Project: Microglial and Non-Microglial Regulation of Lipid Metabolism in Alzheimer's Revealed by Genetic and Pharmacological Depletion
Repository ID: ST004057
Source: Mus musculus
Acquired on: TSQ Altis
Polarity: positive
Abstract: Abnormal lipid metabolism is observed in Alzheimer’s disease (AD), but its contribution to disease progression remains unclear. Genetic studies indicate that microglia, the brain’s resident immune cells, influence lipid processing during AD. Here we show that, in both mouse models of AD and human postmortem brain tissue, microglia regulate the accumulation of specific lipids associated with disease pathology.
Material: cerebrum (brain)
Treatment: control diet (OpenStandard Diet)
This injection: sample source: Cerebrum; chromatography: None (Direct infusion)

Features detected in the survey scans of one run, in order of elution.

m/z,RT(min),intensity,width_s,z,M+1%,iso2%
607.0,12.26,6.2e4,9,-,-,-
634.7,12.26,5.9e4,15,-,-,-
952.6,12.26,5.6e4,12,-,-,-
948.7,12.26,5.2e4,20,-,-,-
520.6,12.28,9.1e4,37,-,-,-
619.1,12.28,8.9e4,13,-,-,-
594.2,12.28,7.5e4,9,-,-,-
557.6,12.28,7.1e4,8,-,-,-
987.2,12.28,6.3e4,49,-,-,-
983.4,12.28,6.0e4,39,-,-,-
975.8,12.28,5.9e4,33,-,-,-
974.9,12.28,5.3e4,12,-,-,-
862.9,12.28,5.0e4,9,-,-,-
585.7,12.28,4.8e4,9,-,-,-
584.8,12.28,3.5e4,9,-,-,-
750.1,12.29,1.6e5,6,-,-,-
731.9,12.29,9.5e4,10,-,-,-
687.8,12.29,8.4e4,15,-,-,-
882.2,12.29,8.2e4,23,-,-,-
888.4,12.29,7.5e4,15,-,-,-
851.3,12.29,6.8e4,8,-,-,-
522.7,12.29,6.2e4,11,-,-,-
887.4,12.29,6.1e4,15,-,-,-
990.8,12.29,5.9e4,11,-,-,-
944.9,12.29,5.6e4,27,-,-,-
923.7,12.29,5.2e4,20,-,-,-
889.8,12.31,7.6e4,20,-,-,-
857.9,12.31,7.4e4,9,-,-,-
924.0,12.31,7.0e4,16,-,-,-
919.2,12.31,6.7e4,10,-,-,-
911.1,12.31,6.1e4,17,-,-,-
940.3,12.31,6.1e4,12,-,-,-
953.5,12.31,6.1e4,12,-,-,-
992.6,12.31,6.0e4,27,1,98,-
937.4,12.31,5.9e4,9,-,-,-
588.6,12.31,5.8e4,5,-,-,-
665.0,12.31,5.7e4,8,-,-,-
615.9,12.31,5.5e4,19,-,-,-
955.6,12.31,5.0e4,18,-,-,-
885.0,12.33,7.7e4,16,-,-,-
667.1,12.33,7.6e4,13,1,64,-
558.3,12.33,6.7e4,18,-,-,-
902.2,12.33,6.4e4,12,-,-,-
951.3,12.33,5.8e4,23,1,91,-
564.3,12.33,5.7e4,17,-,-,-
934.3,12.33,5.6e4,13,-,-,-
608.0,12.33,5.1e4,10,-,-,-
939.3,12.33,4.9e4,12,-,-,-
703.8,12.33,3.9e4,9,-,-,-
632.5,12.34,1.1e5,26,-,-,-
673.4,12.34,1.0e5,7,-,-,-
894.4,12.34,7.6e4,150,-,-,-
998.6,12.34,7.6e4,17,-,-,-
546.1,12.34,7.5e4,7,-,-,-
554.5,12.34,7.1e4,7,-,-,-
613.0,12.34,6.6e4,6,-,-,-
965.0,12.34,6.0e4,6,-,-,-
974.2,12.34,4.8e4,10,-,-,-
828.2,12.36,1.1e5,27,-,-,-
727.2,12.36,8.3e4,12,-,-,-
746.9,12.38,1.3e5,5,-,-,-
823.7,12.38,1.1e5,11,-,-,-
540.9,12.38,8.4e4,8,-,-,-
959.3,12.38,6.9e4,8,-,-,-
977.1,12.38,6.5e4,14,-,-,-
945.3,12.38,6.0e4,9,-,-,-
975.4,12.38,5.3e4,7,-,-,-
666.0,12.38,5.1e4,14,-,-,-
642.5,12.38,4.7e4,10,-,-,-
921.8,12.38,4.6e4,17,-,-,-
936.1,12.38,3.8e4,7,-,-,-
728.1,12.39,9.2e4,13,-,-,-
856.2,12.39,8.1e4,9,-,-,-
519.8,12.39,7.6e4,8,-,-,-
562.2,12.39,6.8e4,153,-,-,-
965.8,12.39,6.6e4,20,-,-,-
971.7,12.39,6.5e4,6,1,88,-
909.9,12.39,6.3e4,19,-,-,-
714.9,12.39,5.4e4,8,-,-,-
983.0,12.39,5.1e4,7,-,-,-
706.2,12.39,5.0e4,20,-,-,-
860.1,12.39,4.6e4,9,-,-,-
962.0,12.39,4.6e4,10,-,-,-
610.0,12.41,7.0e4,27,-,-,-
942.5,12.41,6.9e4,30,1,90,-
614.2,12.41,6.8e4,32,-,-,-
719.2,12.41,6.0e4,9,-,-,-
915.3,12.41,5.0e4,8,-,-,-
998.1,12.41,4.9e4,18,-,-,-
913.4,12.43,7.8e4,12,-,-,-
543.6,12.43,7.5e4,13,-,-,-
638.7,12.43,7.3e4,5,-,-,-
863.9,12.43,7.1e4,6,-,-,-
936.6,12.43,6.8e4,19,-,-,-
996.5,12.43,6.6e4,15,-,-,-
990.1,12.43,6.5e4,10,-,-,-
960.3,12.43,6.1e4,29,-,-,-
703.0,12.43,5.2e4,17,-,-,-
582.8,12.43,5.0e4,16,-,-,-
839.9,12.44,1.3e5,12,-,-,-
730.2,12.44,1.1e5,11,-,-,-
598.3,12.44,8.8e4,165,-,-,-
652.0,12.44,7.8e4,13,-,-,-
958.8,12.44,7.6e4,16,-,-,-
991.7,12.44,6.7e4,35,-,-,-
536.5,12.44,6.7e4,15,-,-,-
658.7,12.44,6.6e4,13,-,-,-
925.0,12.44,5.5e4,16,-,-,-
977.6,12.44,5.4e4,23,1,98,-
569.8,12.44,5.4e4,5,-,-,-
825.7,12.46,9.2e4,5,-,-,-
895.7,12.46,8.3e4,27,-,-,-
534.0,12.46,6.1e4,9,-,-,-
995.3,12.46,6.1e4,17,-,-,-
652.8,12.46,6.0e4,6,-,-,-
968.9,12.46,5.8e4,18,-,-,-
918.4,12.46,5.7e4,32,-,-,-
664.1,12.46,5.7e4,14,-,-,-
541.9,12.46,5.0e4,6,-,-,-
551.9,12.46,4.5e4,10,-,-,-
691.8,12.48,1.2e5,13,-,-,-
648.9,12.48,8.3e4,9,-,-,-
571.6,12.48,7.7e4,11,-,-,-
556.2,12.48,7.7e4,15,-,-,-
662.9,12.48,7.4e4,11,-,-,-
874.7,12.48,7.1e4,7,-,-,-
628.3,12.48,6.7e4,28,-,-,-
962.7,12.48,6.4e4,15,1,77,-
626.4,12.48,6.4e4,25,-,-,-
958.3,12.48,6.3e4,15,-,-,-
904.0,12.48,6.0e4,17,-,-,-
982.7,12.48,5.9e4,5,-,-,-
511.8,12.48,5.8e4,10,-,-,-
584.9,12.48,5.6e4,12,-,-,-
688.3,12.49,9.9e4,14,-,-,-
597.5,12.49,8.1e4,23,-,-,-
908.6,12.49,7.3e4,16,-,-,-
655.7,12.49,6.4e4,20,-,-,-
685.1,12.49,5.7e4,10,-,-,-
858.2,12.51,8.9e4,3,-,-,-
540.1,12.51,8.6e4,15,-,-,-
552.5,12.51,7.0e4,10,-,-,-
967.1,12.51,6.3e4,14,-,-,-
884.2,12.51,6.3e4,7,-,-,-
613.0,12.51,6.1e4,8,-,-,-
898.1,12.51,6.1e4,9,-,-,-
990.6,12.51,5.9e4,10,-,-,-
907.2,12.51,5.8e4,12,-,-,-
949.2,12.51,5.2e4,17,-,-,-
622.0,12.51,4.7e4,21,-,-,-
624.6,12.53,1.4e5,6,-,-,-
823.0,12.53,1.1e5,7,-,-,-
701.7,12.53,9.3e4,8,-,-,-
905.6,12.53,7.4e4,28,-,-,-
978.5,12.53,7.2e4,6,1,82,-
960.9,12.53,6.3e4,8,-,-,-
893.4,12.53,6.0e4,15,-,-,-
953.6,12.53,5.1e4,13,-,-,-
628.6,12.53,4.7e4,15,-,-,-
745.5,12.54,1.1e5,12,-,-,-
659.3,12.54,9.3e4,33,-,-,-
966.2,12.54,6.5e4,20,1,73,-
925.5,12.54,5.7e4,14,-,-,-
938.7,12.54,5.5e4,27,-,-,-
997.2,12.54,5.4e4,17,-,-,-
917.9,12.54,3.9e4,8,-,-,-
891.6,12.56,7.6e4,30,-,-,-
929.1,12.56,6.9e4,32,-,-,-
620.1,12.56,6.7e4,23,-,-,-
907.9,12.56,6.5e4,13,-,-,-
668.4,12.56,6.4e4,14,-,-,-
979.4,12.56,5.9e4,13,-,-,-
613.9,12.56,5.9e4,10,-,-,-
926.8,12.56,5.8e4,9,-,-,-
717.0,12.56,5.7e4,15,-,-,-
709.0,12.56,5.6e4,10,-,-,-
996.2,12.56,5.1e4,9,-,-,-
711.0,12.58,1.8e5,13,-,-,-
677.2,12.58,1.2e5,15,-,-,-
565.6,12.58,8.4e4,7,-,-,-
855.3,12.58,8.4e4,13,-,-,-
895.3,12.58,7.9e4,21,-,-,-
936.8,12.58,6.6e4,19,-,-,-
958.4,12.58,6.4e4,15,-,-,-
715.1,12.58,6.4e4,8,-,-,-
940.7,12.58,6.2e4,34,-,-,-
600.3,12.58,6.1e4,20,-,-,-
945.3,12.58,6.0e4,4,-,-,-
645.1,12.58,5.8e4,10,-,-,-
512.7,12.58,5.3e4,7,-,-,-
716.1,12.58,5.2e4,11,-,-,-
880.8,12.58,5.2e4,13,-,-,-
957.3,12.58,3.8e4,7,-,-,-
587.0,12.59,8.3e4,11,-,-,-
933.5,12.59,7.6e4,17,-,-,-
924.5,12.59,7.1e4,28,-,-,-
657.6,12.59,6.5e4,6,-,-,-
987.7,12.59,6.4e4,36,-,-,-
935.9,12.59,6.3e4,10,-,-,-
991.0,12.59,5.7e4,15,-,-,-
993.0,12.59,5.4e4,7,-,-,-
939.3,12.59,4.7e4,5,-,-,-
935.1,12.59,4.6e4,25,-,-,-
593.8,12.59,4.4e4,6,-,-,-
974.2,12.59,4.3e4,12,-,-,-
820.2,12.61,1.4e5,7,-,-,-
827.1,12.61,9.2e4,26,-,-,-
551.9,12.61,8.2e4,14,-,-,-
885.5,12.61,7.2e4,19,-,-,-
688.6,12.61,7.1e4,10,-,-,-
540.7,12.61,6.7e4,8,-,-,-
832.0,12.61,6.5e4,8,-,-,-
875.9,12.61,6.4e4,24,-,-,-
980.5,12.61,6.2e4,9,-,-,-
641.9,12.61,5.6e4,14,-,-,-
989.3,12.61,5.1e4,17,-,-,-
671.9,12.61,4.9e4,9,-,-,-
786.2,12.63,1.4e5,12,-,-,-
749.8,12.63,1.3e5,9,-,-,-
824.1,12.63,1.0e5,17,-,-,-
826.1,12.63,9.5e4,7,-,-,-
932.4,12.63,7.6e4,13,-,-,-
554.5,12.63,7.4e4,7,-,-,-
954.9,12.63,7.2e4,27,-,-,-
970.2,12.63,7.1e4,18,-,-,-
524.5,12.63,5.8e4,11,-,-,-
656.9,12.63,5.6e4,9,-,-,-
601.8,12.63,5.0e4,20,-,-,-
856.1,12.64,8.0e4,8,-,-,-
592.2,12.64,7.6e4,18,-,-,-
877.0,12.64,7.1e4,9,-,-,-
608.8,12.64,7.0e4,11,-,-,-
886.2,12.64,6.4e4,21,-,-,-
959.3,12.64,6.1e4,8,-,-,-
881.1,12.64,5.5e4,9,-,-,-
941.0,12.64,5.4e4,13,-,-,-
585.8,12.64,5.4e4,12,-,-,-
644.7,12.64,5.0e4,5,-,-,-
744.5,12.66,8.5e4,17,-,-,-
973.1,12.66,6.0e4,10,-,-,-
912.0,12.66,5.9e4,8,-,-,-
963.8,12.66,5.8e4,15,-,-,-
883.3,12.68,8.0e4,13,-,-,-
825.0,12.68,7.7e4,18,-,-,-
522.6,12.68,7.0e4,12,-,-,-
961.3,12.68,5.3e4,27,-,-,-
892.8,12.68,5.2e4,17,-,-,-
908.3,12.68,4.7e4,8,-,-,-
822.1,12.69,1.2e5,8,-,-,-
837.3,12.69,1.0e5,24,-,-,-
601.1,12.69,9.8e4,17,-,-,-
713.1,12.69,6.6e4,9,-,-,-
939.6,12.69,5.8e4,33,-,-,-
905.2,12.69,5.6e4,6,-,-,-
975.0,12.69,5.5e4,17,-,-,-
573.6,12.71,1.3e5,5,-,-,-
850.9,12.71,1.0e5,6,-,-,-
970.7,12.71,8.3e4,18,-,-,-
914.3,12.71,7.6e4,10,1,76,-
726.9,12.71,7.6e4,15,-,-,-
633.8,12.71,7.5e4,9,-,-,-
992.6,12.71,6.2e4,22,-,-,-
927.9,12.71,4.7e4,8,-,-,-
520.1,12.71,4.4e4,4,-,-,-
887.6,12.73,8.5e4,15,-,-,-
646.9,12.73,7.5e4,6,-,-,-
506.8,12.73,7.3e4,7,-,-,-
890.2,12.73,6.4e4,7,-,-,-
931.1,12.73,5.8e4,14,-,-,-
896.2,12.73,5.6e4,9,-,-,-
659.7,12.73,5.3e4,11,-,-,-
907.5,12.73,5.2e4,10,-,-,-
984.9,12.74,6.9e4,20,-,-,-
978.4,12.74,6.0e4,10,-,-,-
523.5,12.74,5.8e4,4,-,-,-
943.7,12.74,5.8e4,11,-,-,-
981.7,12.74,5.5e4,13,-,-,-
615.8,12.74,5.0e4,11,-,-,-
869.9,12.76,7.8e4,26,-,-,-
971.3,12.76,6.1e4,14,-,-,-
940.1,12.76,5.0e4,11,-,-,-
536.5,12.78,1.0e5,8,-,-,-
571.5,12.78,7.9e4,9,-,-,-
635.3,12.78,7.9e4,13,-,-,-
951.6,12.78,6.7e4,11,-,-,-
897.1,12.78,6.1e4,8,-,-,-
600.5,12.78,3.7e4,8,-,-,-
908.0,12.79,7.7e4,4,1,91,-
514.0,12.79,6.8e4,16,-,-,-
669.1,12.81,7.2e4,9,-,-,-
931.9,12.81,5.7e4,10,-,-,-
713.8,12.81,4.0e4,16,-,-,-
829.8,12.83,1.0e5,10,-,-,-
628.1,12.83,7.1e4,21,-,-,-
944.6,12.83,6.6e4,14,-,-,-
895.0,12.83,5.9e4,8,-,-,-
999.0,12.83,5.1e4,14,-,-,-
556.0,12.83,5.1e4,10,-,-,-
676.8,12.83,3.8e4,9,-,-,-
551.5,12.84,1.0e5,9,-,-,-
663.1,12.84,9.0e4,7,-,-,-
645.4,12.84,8.7e4,25,-,-,-
720.9,12.84,7.8e4,19,-,-,-
954.1,12.84,5.3e4,26,-,-,-
993.0,12.84,4.9e4,10,-,-,-
699.6,12.86,6.8e4,8,-,-,-
874.5,12.86,6.7e4,25,-,-,-
861.3,12.86,6.5e4,8,-,-,-
652.7,12.86,5.7e4,8,-,-,-
929.6,12.86,5.6e4,32,-,-,-
580.1,12.86,5.5e4,6,-,-,-
748.0,12.88,1.6e5,12,-,-,-
675.7,12.88,1.2e5,5,-,-,-
719.1,12.88,9.6e4,16,-,-,-
938.3,12.88,5.8e4,14,-,-,-
555.5,12.88,5.8e4,9,-,-,-
964.1,12.88,5.5e4,11,-,-,-
922.9,12.88,4.8e4,13,-,-,-
726.1,12.89,7.4e4,14,-,-,-
536.9,12.91,9.9e4,6,-,-,-
597.0,12.91,6.5e4,7,-,-,-
885.8,12.91,6.3e4,13,-,-,-
962.2,12.94,6.4e4,23,-,-,-
